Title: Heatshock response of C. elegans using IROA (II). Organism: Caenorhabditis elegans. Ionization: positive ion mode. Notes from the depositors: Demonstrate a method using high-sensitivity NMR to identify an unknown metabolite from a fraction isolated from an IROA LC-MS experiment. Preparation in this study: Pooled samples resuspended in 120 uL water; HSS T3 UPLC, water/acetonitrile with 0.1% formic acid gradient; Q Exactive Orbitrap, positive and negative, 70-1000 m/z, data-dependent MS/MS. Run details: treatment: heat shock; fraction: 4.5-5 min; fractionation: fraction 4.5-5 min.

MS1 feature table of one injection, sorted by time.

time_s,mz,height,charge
403,321.1309,6.8e5,1
409,84.0808,5.6e6,-
410,83.0605,4.7e6,-
411,207.1592,1.7e6,1
411,81.5205,1.1e6,-
411,224.1856,6.5e5,1
411,252.2169,4.4e5,-
412,241.2036,3.9e6,2
412,309.2271,4.3e5,1
412,84.0809,5.0e6,-
413,84.0808,5.3e6,-
414,84.0809,5.3e6,-
417,155.0468,1.1e6,1
417,228.1359,5.4e5,-
419,181.0285,4.3e5,-
419,83.0605,4.5e6,-
420,84.0808,5.4e6,-
421,119.0897,6.0e5,-
424,83.0605,4.7e6,-
426,81.5205,1.2e6,-
426,251.1617,5.9e5,1
428,233.0784,1.8e6,1
430,84.0808,4.9e6,-
430,158.1904,9.1e5,1
433,151.1118,5.0e5,1
435,177.1486,3.1e6,1
435,199.1304,1.0e6,1
435,101.0962,4.4e5,-
436,191.1278,2.2e6,1
436,101.0598,7.7e5,-
436,208.1544,4.2e5,-
437,84.0808,5.1e6,-
440,83.0604,5.5e6,-
440,244.1491,2.5e6,-
440,243.1425,2.4e6,-
440,234.1125,1.9e6,-
440,235.1184,1.6e6,-
440,246.1536,1.5e6,-
440,247.1590,1.5e6,-
440,238.1286,1.4e6,-
440,237.1230,1.4e6,-
440,242.1389,1.2e6,-
440,245.1499,1.1e6,-
440,236.1223,1.0e6,-
440,239.1325,6.0e5,1
442,303.1203,1.4e6,1
443,101.0598,6.7e5,-
443,191.1278,1.5e6,1
446,113.0962,4.4e5,-
449,303.1202,7.4e5,1
451,233.1148,4.3e5,1
453,141.1274,4.8e5,-
453,230.1751,4.5e5,-
454,228.1594,7.2e5,1
457,83.0605,4.6e6,-
457,293.1958,9.2e5,1
457,310.2223,6.7e5,1
457,315.1778,4.3e5,1
458,84.0808,4.3e6,-
460,144.9822,6.3e5,-
460,136.0217,5.7e5,-
467,325.2274,1.8e6,1
468,158.9641,5.4e5,-
469,233.1747,1.3e6,-
470,280.2271,2.4e6,1
470,219.1743,2.3e6,1
471,158.9641,5.9e5,-
474,83.0604,4.6e6,-
474,84.0808,3.9e6,-
476,83.0605,4.4e6,-
477,158.9641,5.5e5,-
478,125.9862,5.8e6,-
479,83.0605,4.4e6,-
480,225.0436,4.3e5,-
480,125.9862,5.5e6,-
480,158.9641,5.6e5,-
485,219.1744,1.4e6,1
486,129.0910,4.2e5,-
488,158.9641,5.7e5,-
489,244.1907,2.0e6,1
489,226.1801,1.3e6,1
491,125.9862,5.2e6,-
491,83.0604,4.7e6,-
492,292.2270,7.9e5,1
492,191.1642,5.2e5,1
492,125.9862,5.4e6,-
494,125.9862,5.3e6,-
494,83.0604,5.1e6,-
494,84.0808,3.7e6,-
495,102.0339,5.4e6,-
495,83.0604,5.4e6,-
495,84.0808,3.6e6,-
496,219.1743,4.8e6,1
496,299.1101,1.5e6,1
496,277.1282,9.0e5,1
496,322.1860,5.8e5,1
496,376.2020,4.3e5,1
496,306.2427,6.3e5,1
497,163.0390,7.2e5,1
498,102.0339,5.1e6,-
498,173.1649,4.5e5,1
498,169.1223,5.2e5,1
499,81.5205,5.8e5,-
501,102.0339,5.0e6,-
501,191.1642,3.8e6,1
501,115.1118,4.4e5,-
502,83.0604,4.9e6,-
502,125.9862,4.8e6,-
502,213.1460,1.6e6,1
502,278.2479,9.9e5,1
502,156.1384,4.8e5,-
505,102.0339,4.9e6,-
506,279.2166,5.3e5,-
507,125.9862,4.8e6,-
509,83.0604,4.8e6,-
512,102.0339,4.8e6,-
513,125.9862,4.6e6,-
516,102.0339,4.6e6,-
518,314.2114,9.3e5,1
518,219.1744,5.4e5,1
519,261.1097,2.8e6,1
519,239.1278,7.5e5,1
519,163.0754,5.1e5,1
520,102.0339,4.6e6,-
520,125.9862,4.6e6,-
522,81.5205,5.1e5,-
523,205.1435,7.0e5,1
524,291.2165,5.2e5,1
528,219.1743,4.9e6,1
531,102.0339,3.9e6,-
531,163.1118,9.8e5,1
533,242.2842,1.2e6,1
534,312.2321,4.1e5,1
535,125.9862,4.0e6,-
535,81.5204,4.3e5,-
536,102.0339,3.7e6,-
540,102.0339,4.3e6,-
540,184.1697,5.9e5,1
541,198.1853,9.9e5,1
541,250.1777,6.8e5,1
542,228.1958,9.0e5,1
542,83.0604,4.5e6,-
542,102.0339,3.5e6,-
543,365.2776,1.1e6,1
543,343.2956,1.1e6,1
544,83.0604,4.6e6,-
545,125.9862,3.7e6,-
545,102.0339,3.6e6,-
545,279.0933,1.4e6,1
547,83.0604,4.3e6,-
547,125.9862,3.6e6,-
550,109.1013,7.5e5,1
551,102.0339,3.8e6,-
551,81.5205,4.4e5,-
552,158.1540,4.9e6,1
555,83.0604,4.6e6,-
555,102.0339,3.3e6,-
557,102.0339,3.1e6,-
557,274.2740,5.3e5,1
557,83.0604,4.4e6,-
560,249.2060,8.9e5,1
560,225.1961,6.8e5,1
561,172.1696,7.8e5,1
564,279.2067,1.0e6,1
564,219.1744,4.8e5,1
564,83.0604,4.9e6,-
565,102.0339,2.7e6,-
566,83.0605,4.8e6,-
570,83.0605,4.5e6,-
571,288.2896,5.3e6,1
572,294.2275,5.4e5,1
572,299.1829,4.6e5,1
572,277.2010,4.3e5,1
574,102.0339,2.5e6,-
576,265.1046,6.1e5,1
576,102.0339,2.6e6,-
576,304.1754,1.2e6,1
576,113.0598,8.9e5,1
577,83.0605,4.3e6,-
583,172.1696,4.8e5,1
583,83.0604,4.9e6,-
583,81.0448,1.3e6,-
585,480.3088,6.7e5,-
586,481.3121,6.9e5,-
589,186.1853,4.1e6,1
589,177.0547,3.8e6,1
589,223.0965,1.9e6,1
590,149.0234,1.8e6,1
593,83.0604,4.7e6,-
594,288.2896,2.1e6,1
597,460.2694,1.3e6,1
597,437.1935,1.2e6,1
597,415.2115,9.7e5,1
597,432.2382,4.7e5,1
598,74.0965,5.7e6,-
598,83.0604,4.7e6,-
598,214.2529,5.8e5,1
600,74.0965,5.4e6,-
600,242.2842,3.8e6,1
602,74.0965,5.4e6,-
